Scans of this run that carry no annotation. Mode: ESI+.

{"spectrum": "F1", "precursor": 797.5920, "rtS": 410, "productMz": [789.6144,787.6028,786.6008,749.5080,738.5211,625.5154,603.5363,185.0768,184.0736,146.9819], "i": [1,8,100,12,2,10,2,3,34,1]}

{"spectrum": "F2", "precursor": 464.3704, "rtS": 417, "productMz": [464.3751,447.1176,429.0936,417.3223,343.0071,171.1392,165.0414,149.0269,88.1153,74.0978], "i": [100,11,3,14,4,4,4,4,5,61]}

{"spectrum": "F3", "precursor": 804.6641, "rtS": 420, "productMz": [804.6522,746.6045,745.5056,745.4707,621.4959,414.2674,413.2636,301.1385,184.0723], "i": [28,100,2,1,3,49,49,1,12]}

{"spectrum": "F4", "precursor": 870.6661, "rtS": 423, "productMz": [870.6674,812.6169,785.5870,726.5109,602.5073,580.5402,184.0732], "i": [25,100,35,4,1,1,8]}

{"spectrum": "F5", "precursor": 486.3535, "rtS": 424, "productMz": [486.3567,399.2471,88.1136,60.0637,59.0659], "i": [100,1,28,1,2]}

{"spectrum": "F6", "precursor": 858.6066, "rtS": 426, "productMz": [858.6019,800.6205,799.5258,799.4888,771.6057,770.5966,675.5262,630.5577,574.5236,184.0727], "i": [100,20,7,1,14,2,4,1,2,4]}

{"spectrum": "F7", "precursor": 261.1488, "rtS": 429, "productMz": [219.0957,174.1072,160.0347,159.9969,159.0341,141.0063,139.9986,99.9777,98.9756,88.1121], "i": [21,25,42,18,29,31,22,33,100,44]}

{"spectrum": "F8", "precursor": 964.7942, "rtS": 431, "productMz": [964.7895,904.5494,904.5053,838.6139,812.6101,810.5849,788.6155,574.5158,574.4860,413.2653], "i": [70,12,2,4,4,5,4,100,9,24]}

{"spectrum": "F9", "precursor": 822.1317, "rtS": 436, "productMz": [822.1279,810.5988,809.6465,808.6292,807.6353,777.5444,774.5797,748.5571,650.5835,184.0733], "i": [77,100,14,18,67,10,18,16,11,34]}

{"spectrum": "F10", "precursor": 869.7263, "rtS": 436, "productMz": [869.7150,836.6102,811.6675,811.6042,784.6098,782.5833,782.5617,752.5161,725.5405,184.0745], "i": [20,2,100,10,8,4,3,2,2,14]}

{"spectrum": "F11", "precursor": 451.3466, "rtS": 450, "productMz": [451.3435,392.2986,392.2778,364.3109,352.3503,149.0195,102.1298,60.0827,60.0654,59.0636], "i": [100,5,4,5,5,3,11,9,4,29]}

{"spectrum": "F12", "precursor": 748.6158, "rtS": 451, "productMz": [748.6190,746.2648,607.5436,184.0712], "i": [100,2,1,22]}

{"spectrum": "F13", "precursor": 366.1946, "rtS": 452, "productMz": [349.2843,331.2502,324.2132,324.2002,282.1870,279.0940,265.1346,223.1111,201.0476,88.1134], "i": [3,2,2,2,2,100,2,7,10,50]}

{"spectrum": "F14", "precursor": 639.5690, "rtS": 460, "productMz": [639.5731,622.5331,604.5283,602.5133,342.2979,341.2969,340.2905,339.2811,338.2774,337.2718], "i": [100,23,77,5,17,23,29,27,23,13]}

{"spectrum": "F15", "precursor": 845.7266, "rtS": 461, "productMz": [845.7188,828.6944,787.6668,785.1387,758.5651,652.5948,184.0721], "i": [27,3,100,1,2,1,17]}

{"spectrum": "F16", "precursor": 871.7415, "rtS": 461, "productMz": [869.5839,813.6793,813.6275,812.5712,811.6768,811.6412,810.6561,809.6543,752.5839,184.0714], "i": [7,100,7,13,8,40,11,10,8,15]}

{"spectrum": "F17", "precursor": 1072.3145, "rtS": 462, "productMz": [1072.3054,1037.2859,1037.2490,835.6677,809.6446,503.1042,445.1142,429.0913,371.1044,355.0688], "i": [100,13,11,11,11,10,12,15,19,20]}

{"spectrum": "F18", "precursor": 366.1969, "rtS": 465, "productMz": [331.2701,324.1875,283.1933,282.1860,279.0925,223.1078,201.0431,181.0620,139.0202,88.1127], "i": [2,4,2,3,100,3,9,2,2,41]}

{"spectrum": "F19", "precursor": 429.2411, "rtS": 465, "productMz": [429.2411,383.3574,383.3246,369.1357,346.1925,165.0933,102.1287,89.1172,88.1139,59.0647], "i": [100,1,1,1,1,4,2,2,5,1]}

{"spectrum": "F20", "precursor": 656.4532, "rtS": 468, "productMz": [656.4573,639.4352,621.4208,609.3799,591.3716,579.3388,549.2852,337.0755,309.0474,281.0135], "i": [100,27,38,8,97,24,14,14,54,16]}

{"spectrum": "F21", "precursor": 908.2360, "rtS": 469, "productMz": [908.2333,823.6622,764.5883,445.1214,429.0889,371.1018,355.0696,341.0147,281.0490,266.9993], "i": [100,10,2,11,8,17,14,4,4,2]}

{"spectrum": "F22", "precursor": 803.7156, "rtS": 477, "productMz": [413.2661,301.1411,186.0786,185.0765,184.0728], "i": [100,2,2,6,24]}

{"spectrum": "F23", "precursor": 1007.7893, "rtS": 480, "productMz": [1007.7905,947.6694,922.6691,922.5384,837.7026,643.5090,617.5109,616.5641,413.2648], "i": [77,1,1,1,1,1,100,8,59]}

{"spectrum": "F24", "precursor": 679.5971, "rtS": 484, "productMz": [679.5995,677.4499,662.4600,603.5871,602.5626,581.5433,580.5861,578.5803,102.1286,59.0627], "i": [100,1,1,1,2,1,1,2,2,17]}

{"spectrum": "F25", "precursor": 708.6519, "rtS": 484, "productMz": [708.6548,691.4596,663.4650,621.5916,603.5893,593.5522,585.5849,413.2706,89.1166,88.1130], "i": [100,4,7,4,14,3,4,3,3,64]}

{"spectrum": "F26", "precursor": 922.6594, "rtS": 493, "productMz": [922.6595,905.5075,862.5577,860.6789,837.6802,835.6388,778.6029,654.6141,532.4496,515.4238], "i": [100,1,1,1,76,3,16,5,1,2]}

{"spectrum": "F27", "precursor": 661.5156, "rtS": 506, "productMz": [661.5158,446.3575], "i": [100,1]}

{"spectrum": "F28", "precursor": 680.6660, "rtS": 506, "productMz": [680.6643,663.4528,607.3905,604.5931,575.4976,551.3232,495.2643,439.2007,381.3022,59.0629], "i": [100,42,13,2,2,8,8,2,2,9]}

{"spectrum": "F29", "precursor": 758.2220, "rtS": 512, "productMz": [758.2198,503.1064,429.0867,415.0360,355.0695,341.0161,326.9658,281.0507,221.0834,147.0648], "i": [100,12,8,5,5,7,1,15,3,1]}

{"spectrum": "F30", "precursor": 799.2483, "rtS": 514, "productMz": [799.2489,409.3162,392.2846,391.2856,280.1609,279.1608,167.0355,149.0226,113.1294,59.0634], "i": [100,2,27,31,2,4,3,9,1,6]}

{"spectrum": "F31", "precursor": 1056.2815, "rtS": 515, "productMz": [1056.2712,519.1364,503.1056,445.1195,429.0876,371.1016,355.0694,341.0166,297.0843,281.0501], "i": [100,3,2,10,6,14,10,3,1,2]}

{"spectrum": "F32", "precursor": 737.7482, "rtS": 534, "productMz": [737.7479,720.5846,702.5735,650.6428,632.6290,614.6233,579.5363,432.2840,264.2680,88.1132], "i": [100,1,3,7,17,1,1,1,3,26]}

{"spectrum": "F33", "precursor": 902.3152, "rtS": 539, "productMz": [902.3177,884.6070,884.1956,848.6540,842.7169,842.5182,842.3216,839.4473,711.3892,88.1129], "i": [100,2,2,2,2,3,3,2,2,23]}

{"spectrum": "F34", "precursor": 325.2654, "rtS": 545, "productMz": [325.2682,283.1767,266.1861,264.9869,242.1846,238.1573,223.1045,208.1677,180.1734,88.1124], "i": [100,5,5,5,15,20,6,13,5,90]}

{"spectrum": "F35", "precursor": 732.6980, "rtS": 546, "productMz": [732.6968,715.4908,547.3253,88.1129], "i": [100,1,1,13]}

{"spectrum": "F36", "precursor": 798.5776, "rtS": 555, "productMz": [798.5848,747.5154,680.6224,575.5130,408.3087,391.2831,279.1579,261.1532,167.0319,149.0226], "i": [33,2,9,2,4,100,8,3,5,16]}

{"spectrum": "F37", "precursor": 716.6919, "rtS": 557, "productMz": [716.6968,699.5872,699.5424,609.2641,609.2355,384.9962,356.9790,265.1901,88.1134,59.0631], "i": [100,2,1,3,3,2,4,2,6,5]}

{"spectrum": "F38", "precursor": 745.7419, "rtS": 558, "productMz": [745.7370,710.4995,687.5756,685.8428,685.4351,663.5792,604.5180,581.8249,355.2800,88.1135], "i": [100,13,6,8,20,10,18,8,9,53]}

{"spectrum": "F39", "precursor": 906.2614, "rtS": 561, "productMz": [906.2575,889.2316,503.1070,429.0882,355.0695,341.0180,295.1037,281.0500,221.0827,207.0307], "i": [100,1,2,15,10,4,1,3,3,1]}

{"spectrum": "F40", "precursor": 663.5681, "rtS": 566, "productMz": [663.5621,607.3897,576.4172,562.4022,551.3278,495.2641,369.3516,295.2272,277.2133,102.1288], "i": [100,29,28,18,27,23,64,21,8,6]}

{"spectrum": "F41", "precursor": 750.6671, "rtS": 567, "productMz": [750.6671,715.5900,563.5030,549.4861,521.4539,505.4226,479.4055,477.3936,451.3777,88.1125], "i": [100,4,3,25,3,3,4,7,2,39]}

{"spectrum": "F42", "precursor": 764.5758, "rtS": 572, "productMz": [764.5692,575.5023,549.4872,547.4707,521.4559,519.4396,493.4241,491.4069,467.4085,465.3926], "i": [33,83,28,77,60,71,71,100,93,58]}

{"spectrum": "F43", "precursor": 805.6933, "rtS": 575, "productMz": [805.6959,787.6525,746.5234,745.6229,599.5008,507.4246,415.2726,414.2708,413.2651,59.0634], "i": [100,3,2,3,5,2,27,49,33,6]}

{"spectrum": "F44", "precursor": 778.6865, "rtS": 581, "productMz": [778.6790,761.6348,743.6199,725.6125,561.4883,519.4413,505.4266,481.4262,473.3300,221.0480], "i": [100,9,60,6,5,6,5,7,16,10]}

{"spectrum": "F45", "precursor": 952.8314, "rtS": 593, "productMz": [952.8242,935.7114,905.6583,887.6136,875.5920,863.5497,845.5431,621.3030,621.2756,102.1285], "i": [100,9,3,3,5,4,21,4,4,12]}

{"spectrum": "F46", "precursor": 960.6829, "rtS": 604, "productMz": [960.6863,943.7949,925.7954,916.6865,902.7222,901.6688,878.7225,875.7090,799.6778,619.4716], "i": [100,4,5,2,16,4,4,95,2,2]}

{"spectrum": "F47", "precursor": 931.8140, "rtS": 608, "productMz": [103.1318,103.0871,102.1287,60.0833], "i": [14,3,100,2]}

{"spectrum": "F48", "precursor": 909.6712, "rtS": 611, "productMz": [909.6713,902.7197,891.8467,891.8217,851.7144,851.6774,627.5264,624.4913,610.4714,564.5041], "i": [100,15,19,21,76,4,4,11,4,12]}

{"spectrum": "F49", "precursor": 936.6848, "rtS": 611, "productMz": [936.6891,919.7750,918.8701,901.7372,878.7224,851.7088,851.6543,601.5201,598.4824,591.5294], "i": [100,2,2,1,50,28,1,4,2,2]}

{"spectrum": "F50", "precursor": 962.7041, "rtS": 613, "productMz": [962.7032,927.7844,918.7244,904.7463,880.7349,877.7255,640.4895], "i": [100,2,2,14,3,97,1]}

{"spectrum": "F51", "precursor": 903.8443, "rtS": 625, "productMz": [886.7845,868.7726,630.5453,629.5403,606.5446,605.5408,604.5317,603.5268,602.5226,601.5142], "i": [38,5,7,6,45,56,99,100,55,18]}

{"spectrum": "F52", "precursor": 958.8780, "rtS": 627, "productMz": [958.8761,102.1277,100.1141,88.1123], "i": [100,12,1,5]}

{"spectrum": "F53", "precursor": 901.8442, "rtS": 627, "productMz": [884.7791,628.5396,604.5382,603.5356,602.5225,601.5197,600.5081,599.5040,578.5239,577.5198], "i": [65,38,85,51,100,66,36,19,33,19]}

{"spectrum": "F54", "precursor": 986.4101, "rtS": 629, "productMz": [986.4109,969.6927,933.7161,904.7286,901.7330,873.3361,719.5576,603.5340,102.1289,88.1126], "i": [100,17,8,8,6,6,9,6,18,11]}

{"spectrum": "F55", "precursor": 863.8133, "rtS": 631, "productMz": [604.5383,590.5203,589.5190,578.5212,577.5209,576.5058,566.5212,565.5178,564.5069,563.5031], "i": [25,100,42,63,27,48,51,25,90,47]}

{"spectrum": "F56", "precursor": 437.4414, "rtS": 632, "productMz": [437.4449,420.3287,377.1738,350.3615,350.3386,350.3302,350.2036,102.1296,89.1172,88.1130], "i": [69,1,5,7,1,6,3,6,1,100]}

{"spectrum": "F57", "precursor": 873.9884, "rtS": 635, "productMz": [856.8328,856.7750,856.7544,602.5223,601.5199,600.5110,576.5053,576.4805,575.5076,574.4879], "i": [37,18,24,41,15,76,100,20,90,30]}

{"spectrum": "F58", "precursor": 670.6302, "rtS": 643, "productMz": [670.6266,668.4900,653.6102,373.3654,372.3629,371.3571,370.3547,369.3522,204.1801,162.1358], "i": [100,4,3,23,58,86,46,12,3,3]}

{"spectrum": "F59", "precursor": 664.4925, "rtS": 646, "productMz": [647.5466,647.4352,629.5366,608.3940,577.4280,577.4068,563.4056,552.3309,496.2743,369.3515], "i": [13,5,30,11,8,4,6,7,7,100]}

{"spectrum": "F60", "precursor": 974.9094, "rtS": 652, "productMz": [974.9062,909.6340,889.7686,889.7306,873.7760,872.7795,871.7906,579.5288,100.1130,88.1134], "i": [100,1,1,1,25,7,2,1,1,8]}

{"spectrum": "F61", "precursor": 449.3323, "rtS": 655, "productMz": [389.0059,372.3602,366.2256,350.3350,348.3138,348.2453,102.1281,89.1164,88.1103,59.0633], "i": [4,4,6,4,5,5,43,3,5,100]}

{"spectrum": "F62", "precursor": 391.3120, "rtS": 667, "productMz": [279.1595,261.1482,167.0337,149.0231,121.0282,113.1328,71.0873,57.0725], "i": [8,3,14,100,2,3,3,2]}

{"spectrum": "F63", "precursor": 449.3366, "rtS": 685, "productMz": [449.3398,366.2178,350.3403,348.1976,102.1283,88.1132,59.0629], "i": [100,1,1,1,4,1,50]}

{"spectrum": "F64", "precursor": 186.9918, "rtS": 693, "productMz": [186.9946,169.9666,145.9635,145.0972,128.0887,127.9558,127.1212,127.0856,104.9924,85.9463], "i": [63,43,6,32,5,30,5,5,100,5]}

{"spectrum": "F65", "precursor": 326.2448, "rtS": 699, "productMz": [326.2461,309.2289,266.9868,265.9919,265.9577,239.1501,183.1044,102.1278,89.1168,88.1133], "i": [76,15,3,6,4,7,3,5,5,100]}

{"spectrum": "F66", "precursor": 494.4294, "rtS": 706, "productMz": [477.2988,407.2295,104.1358,103.1316,102.1284,88.1132,60.0830], "i": [2,1,5,45,100,4,3]}

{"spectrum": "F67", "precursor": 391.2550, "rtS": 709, "productMz": [279.1602,261.1490,167.0344,149.0237,121.0288,113.1335,71.0877,57.0730], "i": [9,3,14,100,2,3,3,2]}

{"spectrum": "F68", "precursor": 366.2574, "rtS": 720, "productMz": [366.2624,331.2532,283.1771,282.1846,279.1802,279.0929,223.1084,201.0458,102.1284,88.1130], "i": [22,4,1,1,2,100,2,10,1,72]}

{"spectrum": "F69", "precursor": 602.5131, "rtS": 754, "productMz": [602.5158,585.4386,555.2667,537.2711,525.2082,440.3812,385.3246,357.0726,212.1205,88.1130], "i": [100,1,1,1,2,1,1,1,1,45]}

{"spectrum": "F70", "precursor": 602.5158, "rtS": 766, "productMz": [602.5162,585.3527,555.2675,525.2053,507.1570,413.2761,384.3168,217.1229,212.1138,88.1132], "i": [100,2,2,1,1,1,1,1,1,47]}

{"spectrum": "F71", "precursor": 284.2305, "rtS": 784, "productMz": [284.2329,267.1440,239.1452,199.1795,197.1305,183.1133,161.0953,114.9611,102.1287,88.1130], "i": [53,9,5,10,9,4,4,5,4,100]}

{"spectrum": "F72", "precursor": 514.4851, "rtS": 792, "productMz": [514.4818,413.2650,301.1379,271.9491,240.9508,212.9384,116.1448,102.1294,100.1140,88.1128], "i": [100,47,1,1,1,1,2,2,1,70]}

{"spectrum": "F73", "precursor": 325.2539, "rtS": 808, "productMz": [308.2629,264.9839,242.1856,238.1553,223.1093,222.9752,208.1673,196.1458,88.1133,84.0816], "i": [6,12,13,17,5,7,8,5,100,7]}

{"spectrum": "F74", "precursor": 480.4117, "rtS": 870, "productMz": [463.3784,90.1194,89.1165,88.1134], "i": [1,3,38,100]}

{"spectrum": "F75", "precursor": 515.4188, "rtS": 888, "productMz": [515.4163,455.2231,437.2095,414.2696,413.2632,329.2144,143.0156,125.1076,102.1287,88.1132], "i": [100,19,9,11,9,21,17,6,7,19]}

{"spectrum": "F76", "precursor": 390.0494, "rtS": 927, "productMz": [373.3183,355.2897,355.0733,349.0598,348.9876,329.8665,304.9613,294.9131,276.8973,88.1134], "i": [48,51,81,36,34,37,40,25,25,100]}

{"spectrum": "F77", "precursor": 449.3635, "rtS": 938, "productMz": [102.1284,59.0630], "i": [5,100]}

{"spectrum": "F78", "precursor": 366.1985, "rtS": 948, "productMz": [366.1999,349.2903,331.2519,282.1823,279.1846,279.0938,223.1086,201.0460,102.1287,88.1131], "i": [31,2,3,2,1,100,2,10,1,65]}

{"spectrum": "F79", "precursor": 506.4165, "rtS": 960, "productMz": [506.4202,471.2269,116.1434,102.1278,88.1128], "i": [57,2,100,5,25]}

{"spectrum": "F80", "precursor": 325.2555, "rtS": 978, "productMz": [283.1763,264.9870,242.1859,238.1543,223.1065,222.9758,208.1691,196.1429,102.1278,88.1129], "i": [6,12,13,18,8,4,6,5,4,100]}

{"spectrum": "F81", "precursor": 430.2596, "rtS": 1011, "productMz": [413.3712,413.3066,384.3373,369.9832,369.9436,369.9265,344.9857,333.3009,102.1283,88.1131], "i": [4,5,7,5,4,3,11,3,87,100]}

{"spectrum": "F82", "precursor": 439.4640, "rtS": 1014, "productMz": [439.4607,422.3526,398.2946,352.3571,352.2150,338.2056,269.1578,102.1279,89.1175,88.1132], "i": [77,3,3,18,11,3,2,8,3,100]}

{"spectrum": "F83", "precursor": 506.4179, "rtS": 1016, "productMz": [506.4185,116.1435,102.1281,88.1126], "i": [61,100,6,26]}

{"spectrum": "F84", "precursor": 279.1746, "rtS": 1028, "productMz": [219.0898,219.0539,205.0858,201.0459,159.0325,158.9964,158.0123,149.0232,98.9760,88.1132], "i": [16,18,10,32,59,38,4,100,81,41]}

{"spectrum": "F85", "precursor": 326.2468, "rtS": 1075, "productMz": [326.2467,309.2241,267.1355,266.1901,239.1650,239.1463,225.0841,171.1093,89.1157,88.1128], "i": [72,33,9,6,6,7,6,6,7,100]}

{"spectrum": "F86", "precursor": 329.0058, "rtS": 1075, "productMz": [329.0053,312.1975,270.1410,253.0000,250.9966,176.9894,174.9914,164.9265,98.9846,88.1146], "i": [100,7,10,41,23,16,34,6,94,8]}

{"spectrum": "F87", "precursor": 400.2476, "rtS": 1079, "productMz": [400.2471,383.2751,382.3261,341.0976,339.9675,300.1729,271.1534,88.1135,88.0749,74.0986], "i": [47,7,2,4,2,3,4,100,2,2]}

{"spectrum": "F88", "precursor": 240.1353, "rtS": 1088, "productMz": [240.1349,223.1165,198.1227,198.0883,195.1230,180.9777,164.0802,149.0223,127.0865,85.0405], "i": [100,8,5,5,6,8,4,6,54,23]}

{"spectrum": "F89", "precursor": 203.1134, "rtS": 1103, "productMz": [203.1122,173.1061,161.0955,143.0549,143.0186,125.0262,102.0917,101.9504,101.0090,82.9991], "i": [43,14,6,97,29,6,7,5,76,100]}

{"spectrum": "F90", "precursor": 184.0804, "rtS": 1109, "productMz": [184.0791,143.0552,143.0169,142.1010,124.0242,101.9500,101.1080,101.0093,84.0821,82.9991], "i": [28,51,6,5,65,7,12,52,13,100]}

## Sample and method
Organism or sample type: Homo sapiens
Material: plasma
Method: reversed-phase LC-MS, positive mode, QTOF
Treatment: rest
Clinical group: scleroderma, low risk of PAH
Title: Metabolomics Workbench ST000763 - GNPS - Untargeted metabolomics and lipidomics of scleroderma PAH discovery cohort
